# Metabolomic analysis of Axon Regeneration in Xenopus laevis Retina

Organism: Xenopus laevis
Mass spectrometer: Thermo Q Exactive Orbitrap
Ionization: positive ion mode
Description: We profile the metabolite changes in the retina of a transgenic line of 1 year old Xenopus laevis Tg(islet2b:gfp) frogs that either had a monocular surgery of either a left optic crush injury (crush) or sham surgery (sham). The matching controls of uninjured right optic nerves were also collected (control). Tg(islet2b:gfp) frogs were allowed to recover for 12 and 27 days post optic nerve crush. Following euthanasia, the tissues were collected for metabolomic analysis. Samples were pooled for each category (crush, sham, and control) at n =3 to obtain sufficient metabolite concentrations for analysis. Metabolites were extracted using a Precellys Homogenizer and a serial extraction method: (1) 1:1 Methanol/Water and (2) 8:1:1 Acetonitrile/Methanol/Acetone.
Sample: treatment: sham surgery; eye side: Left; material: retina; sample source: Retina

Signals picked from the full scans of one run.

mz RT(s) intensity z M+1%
301.0743 118 4.1e5 - -
193.1807 118 4.0e5 - -
312.3614 118 4.0e5 - -
499.2205 118 4.0e5 - -
763.3773 118 3.9e5 - -
158.1535 118 3.8e5 - -
177.0653 118 3.7e5 - -
405.2597 118 3.7e5 - -
398.2401 118 3.6e5 - -
122.0963 118 3.6e5 - -
108.0808 118 3.4e5 - -
280.2990 118 3.4e5 - -
228.1011 118 3.4e5 - -
173.1069 118 3.2e5 - -
251.1845 118 3.2e5 - -
495.0887 118 3.2e5 - -
538.3416 118 3.1e5 - -
242.2470 118 3.1e5 - -
140.0678 118 3.0e5 - -
172.1690 118 3.0e5 - -
228.2315 118 3.0e5 - -
186.1847 118 2.9e5 - -
569.3122 118 2.8e5 - -
328.3198 118 2.8e5 - -
773.4420 118 2.7e5 - -
104.1046 118 2.7e5 - -
394.2880 118 2.7e5 - -
172.9792 118 2.7e5 - -
477.3419 118 2.7e5 - -
90.9769 118 2.6e5 - -
123.0551 118 2.5e5 - -
240.9662 118 2.5e5 - -
629.3125 118 2.5e5 - -
350.1854 118 2.4e5 - -
807.4029 118 2.4e5 - -
438.2377 118 2.4e5 - -
85.0764 118 2.3e5 - -
283.1741 118 2.3e5 - -
459.3271 118 2.3e5 - -
368.2879 118 2.1e5 - -
389.2496 118 2.1e5 - -
349.3282 118 2.1e5 - -
479.0938 118 2.1e5 - -
429.3171 118 2.1e5 - -
415.3016 118 2.0e5 - -
569.3437 118 2.0e5 - -
74.0718 118 2.0e5 - -
144.1379 118 1.9e5 - -
376.3562 118 1.9e5 - -
410.3463 118 1.9e5 - -
367.2942 118 1.9e5 - -
473.3431 118 1.9e5 - -
713.4420 118 1.8e5 - -
455.1945 118 1.8e5 - -
90.0916 118 1.7e5 - -
329.2351 118 1.7e5 - -
753.5163 118 1.6e5 - -
600.4657 118 1.6e5 - -
91.0535 118 1.5e5 - -
479.3575 118 1.5e5 - -
744.4441 118 1.5e5 - -
380.3356 118 1.4e5 - -
210.1330 118 1.4e5 - -
573.2954 118 1.4e5 - -
142.1416 118 1.4e5 - -
617.3219 118 1.4e5 - -
578.4147 118 1.4e5 - -
87.0920 123 6.8e5 - -
440.3563 123 1.7e5 - -
504.3357 123 1.5e5 - -
398.2400 126 5.4e5 - -
465.2597 126 5.2e5 - -
453.1657 126 4.0e5 - -
425.2856 126 3.1e5 - -
384.3457 126 2.6e5 - -
542.4240 126 2.3e5 - -
673.3382 126 1.9e5 - -
396.3304 126 1.8e5 - -
386.2366 126 1.8e5 - -
347.1661 126 1.7e5 - -
713.4420 126 1.6e5 - -
692.4034 126 1.6e5 - -
277.1131 127 2.1e6 1 23
444.3303 127 2.1e6 1 28
664.4607 127 2.1e6 1 34
239.1480 127 2.1e6 - -
414.3351 127 2.0e6 1 28
196.2054 127 2.0e6 1 15
123.0790 127 1.9e6 - -
393.2079 127 1.9e6 1 15
132.0029 127 1.9e6 - -
328.2318 127 1.9e6 1 8
493.3117 127 1.9e6 1 29
313.3201 127 1.9e6 1 25
69.0453 127 1.8e6 - -
301.0741 127 1.8e6 - -
553.3117 127 1.8e6 1 24
698.4216 127 1.7e6 1 42
478.2913 127 1.7e6 1 27
453.2080 127 1.7e6 1 21
587.2727 127 1.7e6 1 30
348.3248 127 1.7e6 1 21
153.1382 127 1.7e6 - -
368.3510 127 1.7e6 1 21
130.1588 127 1.7e6 - -
564.3570 127 1.7e6 1 24
597.3377 127 1.6e6 1 36
220.0896 127 1.6e6 - -
182.1898 127 1.6e6 - -
641.3638 127 1.6e6 1 31
271.2735 127 1.5e6 1 10
366.2908 127 1.5e6 1 24
708.4869 127 1.5e6 1 41
340.3198 127 1.5e6 - -
631.2987 127 1.5e6 1 29
188.1639 127 1.5e6 - -
240.1798 127 1.5e6 - -
242.2834 127 1.5e6 1 11
90.9769 127 1.5e6 - -
285.2892 127 1.4e6 - -
421.3157 127 1.4e6 1 29
251.1844 127 1.4e6 - -
368.4238 127 1.4e6 1 28
233.0778 127 1.4e6 - -
675.3248 127 1.4e6 1 33
393.2844 127 1.3e6 - -
121.9743 127 1.3e6 - -
299.3048 127 1.3e6 - -
195.1486 127 1.3e6 - -
449.2856 127 1.3e6 1 26
527.2728 127 1.3e6 1 24
114.1277 127 1.3e6 - -
437.2341 127 1.3e6 - -
608.3831 127 1.3e6 1 23
146.9799 127 1.2e6 - -
338.2596 127 1.2e6 1 33
331.2078 127 1.2e6 - -
270.3145 127 1.2e6 - -
497.2341 127 1.2e6 1 24
127.1228 127 1.1e6 - -
483.2467 127 1.1e6 - -
509.2858 127 1.1e6 1 27
285.3272 127 1.1e6 - -
91.0544 127 1.1e6 - -
460.2674 127 1.1e6 1 29
180.0874 127 1.1e6 - -
150.1273 127 1.1e6 - -
258.2782 127 1.1e6 - -
268.2108 127 1.1e6 - -
537.3379 127 1.1e6 1 43
742.4478 127 1.1e6 1 42
308.2421 127 1.1e6 - -
123.0552 127 1.1e6 - -
215.1247 127 1.0e6 - -
543.2465 127 1.0e6 1 37
174.1484 127 1.0e6 - -
388.3922 127 1.0e6 - -
685.3901 127 1.0e6 1 34
228.2315 127 1.0e6 - -
374.3403 127 9.9e5 - -
483.1637 127 9.8e5 - -
148.0964 127 9.6e5 - -
371.0909 127 9.6e5 1 39
158.1535 127 9.4e5 - -
193.1807 127 9.4e5 - -
202.1795 127 9.2e5 - -
302.2832 127 9.1e5 - -
97.0763 127 9.0e5 - -
129.1384 127 8.9e5 - -
719.3509 127 8.6e5 - -
173.0780 127 8.5e5 - -
481.2602 127 8.5e5 - -
140.0678 127 8.4e5 - -
272.2938 127 8.3e5 - -
277.0768 127 8.3e5 - -
313.1973 127 8.3e5 - -
429.3711 127 8.2e5 - -
652.4092 127 8.2e5 - -
122.0963 127 7.9e5 - -
101.1075 127 7.9e5 - -
141.1018 127 7.9e5 - -
541.2602 127 7.8e5 - -
172.1690 127 7.7e5 - -
254.2834 127 7.6e5 - -
327.1328 127 7.6e5 - -
330.3143 127 7.6e5 - -
173.1068 127 7.6e5 - -
430.2422 127 7.5e5 - -
434.2653 127 7.5e5 - -
283.1741 127 7.4e5 - -
571.2987 127 7.3e5 - -
336.2360 127 7.3e5 - -
177.0653 127 7.3e5 - -
405.2597 127 7.3e5 - -
186.1847 127 7.3e5 - -
244.1899 127 7.2e5 - -
155.1174 127 7.2e5 - -
387.0857 127 7.1e5 - -
359.2211 127 6.9e5 - -
581.3638 127 6.9e5 1 43
